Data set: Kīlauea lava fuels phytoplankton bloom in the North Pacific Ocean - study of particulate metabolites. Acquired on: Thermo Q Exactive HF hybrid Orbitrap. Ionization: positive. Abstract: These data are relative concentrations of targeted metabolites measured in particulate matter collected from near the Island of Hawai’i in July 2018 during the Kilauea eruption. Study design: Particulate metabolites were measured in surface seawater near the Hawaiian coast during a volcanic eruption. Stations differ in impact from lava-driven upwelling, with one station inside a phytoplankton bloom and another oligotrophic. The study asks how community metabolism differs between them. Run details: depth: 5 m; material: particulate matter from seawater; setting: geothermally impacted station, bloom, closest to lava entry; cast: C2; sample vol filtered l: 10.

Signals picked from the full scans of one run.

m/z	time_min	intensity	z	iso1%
94.546	3.74	1.2e5	-	-
217.107	3.75	7.7e5	1	10
239.089	3.75	2.7e5	1	10
234.134	3.75	1.9e5	1	12
173.081	3.75	1.8e5	-	-
262.165	3.75	1.4e5	1	17
111.044	3.75	6.3e4	-	-
155.070	3.76	6.5e4	-	-
111.985	3.76	1.3e5	-	-
260.186	3.77	5.1e4	-	-
99.014	3.78	6.6e4	-	-
94.547	3.78	9.2e4	-	-
526.809	3.79	6.9e4	2	68
157.086	3.81	4.5e4	-	-
460.239	3.82	4.7e4	-	-
111.522	3.82	4.6e4	-	-
171.101	3.83	3.9e4	-	-
120.024	3.85	6.9e5	-	-
99.014	3.87	6.7e4	-	-
111.522	3.88	4.7e4	-	-
274.090	3.88	4.1e4	-	-
236.113	3.89	1.5e5	-	-
279.159	3.89	8.9e4	-	-
151.091	3.89	7.4e4	-	-
241.068	3.89	5.4e4	-	-
111.538	3.89	4.4e4	-	-
279.030	3.89	3.8e4	-	-
188.563	3.90	2.2e5	-	-
159.065	3.90	8.0e4	-	-
183.078	3.90	7.6e4	-	-
173.117	3.90	4.2e4	-	-
217.191	3.90	1.0e5	-	-
98.985	3.90	6.2e4	-	-
148.073	3.91	3.7e4	-	-
155.107	3.91	1.1e5	-	-
167.548	3.91	8.2e4	-	-
180.575	3.91	4.2e4	-	-
730.243	3.91	4.1e4	-	-
237.075	3.91	4.1e4	-	-
172.133	3.92	5.5e5	1	9
